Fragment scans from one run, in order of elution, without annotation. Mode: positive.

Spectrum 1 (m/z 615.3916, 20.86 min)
Tall: m/z 615.391
Short: m/z 199.133	309.280

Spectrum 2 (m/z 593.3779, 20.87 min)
Tall: m/z 593.378
Short: m/z 199.134	309.280

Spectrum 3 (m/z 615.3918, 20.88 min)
Tall: m/z 615.391
Short: m/z 199.133	309.280

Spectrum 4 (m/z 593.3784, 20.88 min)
Tall: m/z 593.378
Short: m/z 199.135	309.279

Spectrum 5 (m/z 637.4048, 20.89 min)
Tall: m/z 637.404
Short: m/z 199.133	226.952	309.279	571.369

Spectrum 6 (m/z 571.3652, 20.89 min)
Tall: m/z 571.365
Short: m/z 199.134	309.278

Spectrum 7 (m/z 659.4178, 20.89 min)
Tall: m/z 659.417
Short: m/z 199.135	593.375	593.881	628.417

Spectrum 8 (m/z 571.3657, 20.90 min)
Tall: m/z 571.365
Short: m/z 199.133

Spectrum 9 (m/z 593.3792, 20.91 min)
Tall: m/z 593.378
Short: m/z 199.134	576.432

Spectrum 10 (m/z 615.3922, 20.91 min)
Tall: m/z 615.391
Short: m/z 199.133	309.279

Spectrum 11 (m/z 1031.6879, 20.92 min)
Tall: m/z 1031.687
Short: m/z 749.430	859.573	1029.704

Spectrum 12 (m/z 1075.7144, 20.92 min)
Tall: m/z 1075.712
Short: m/z 793.455	1073.714

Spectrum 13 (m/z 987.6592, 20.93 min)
Tall: m/z 987.659
Short: m/z 705.404

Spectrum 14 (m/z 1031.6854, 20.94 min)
Tall: m/z 1031.686
Short: m/z 749.428	1029.705

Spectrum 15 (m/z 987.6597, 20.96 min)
Tall: m/z 987.658
Short: m/z 985.680

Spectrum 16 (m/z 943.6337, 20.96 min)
Tall: m/z 943.633
Short: m/z 226.952

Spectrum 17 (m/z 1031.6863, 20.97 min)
Tall: m/z 1031.687
Short: m/z 1029.702

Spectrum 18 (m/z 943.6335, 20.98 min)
Tall: m/z 943.633
Short: m/z 226.952

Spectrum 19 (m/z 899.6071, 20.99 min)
Tall: m/z 899.608

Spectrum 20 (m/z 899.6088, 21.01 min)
Tall: m/z 899.607
Short: m/z 605.395

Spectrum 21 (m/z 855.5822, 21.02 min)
Tall: m/z 855.581
Short: m/z 90.977	226.951	631.526	651.400

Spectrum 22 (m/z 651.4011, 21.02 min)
Tall: m/z 651.400
Medium: m/z 615.423	616.428	649.422

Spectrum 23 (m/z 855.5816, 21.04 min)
Tall: m/z 855.581
Short: m/z 90.976	226.952	631.528	651.399

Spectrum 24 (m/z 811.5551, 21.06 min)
Tall: m/z 811.553

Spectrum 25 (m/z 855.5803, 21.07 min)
Tall: m/z 855.580
Short: m/z 631.528

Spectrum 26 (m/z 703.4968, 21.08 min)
Tall: m/z 703.497
Short: m/z 90.977	226.951	671.435	672.440	701.480

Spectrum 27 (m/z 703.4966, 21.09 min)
Tall: m/z 703.497
Short: m/z 90.976	226.952	362.928	672.441	701.477

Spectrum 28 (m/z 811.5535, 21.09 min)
Tall: m/z 811.555
Short: m/z 747.523

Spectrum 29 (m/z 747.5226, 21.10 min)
Tall: m/z 747.524
Short: m/z 575.504	745.476	745.509

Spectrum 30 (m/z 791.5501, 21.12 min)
Tall: m/z 791.549
Short: m/z 198.975	789.533

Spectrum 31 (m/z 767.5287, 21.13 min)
Tall: m/z 767.528
Medium: m/z 195.004	226.953
Short: m/z 90.977	311.296	362.927

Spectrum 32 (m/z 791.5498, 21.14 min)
Tall: m/z 791.550
Short: m/z 198.974	789.534

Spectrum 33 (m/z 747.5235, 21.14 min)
Tall: m/z 747.523
Short: m/z 575.504	745.476

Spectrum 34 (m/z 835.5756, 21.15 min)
Tall: m/z 835.576
Short: m/z 90.976	226.952	362.928	430.913	833.560

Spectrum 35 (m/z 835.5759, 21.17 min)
Tall: m/z 835.575
Short: m/z 90.977	226.953	362.926	551.307	833.554

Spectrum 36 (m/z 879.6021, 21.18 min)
Tall: m/z 879.601
Short: m/z 877.583

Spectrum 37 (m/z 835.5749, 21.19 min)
Tall: m/z 835.576
Short: m/z 90.976	226.952	362.928	430.915	551.305	833.556

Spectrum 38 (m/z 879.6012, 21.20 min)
Tall: m/z 879.602
Short: m/z 90.976	595.331	877.584

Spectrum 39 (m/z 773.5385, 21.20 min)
Tall: m/z 773.540
Medium: m/z 226.952
Short: m/z 90.976	195.004	362.929

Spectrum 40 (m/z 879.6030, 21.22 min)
Tall: m/z 879.603
Short: m/z 226.951	595.328	657.544	877.589

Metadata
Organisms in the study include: Alphaproteobacteria, Gammaproteobacteria, Epsilonproteobacteria, Rubrobacteridae
Instrument: maXis
Preparation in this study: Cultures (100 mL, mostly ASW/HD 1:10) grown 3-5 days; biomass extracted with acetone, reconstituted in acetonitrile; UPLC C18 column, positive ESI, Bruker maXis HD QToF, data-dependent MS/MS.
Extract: acetone extract of biomass
Material: bacterial cells
Method: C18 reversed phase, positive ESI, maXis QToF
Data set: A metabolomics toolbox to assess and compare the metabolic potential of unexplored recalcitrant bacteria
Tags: recalcitrant bacteria, marine bacteria, soil bacteria, novel bacteria species
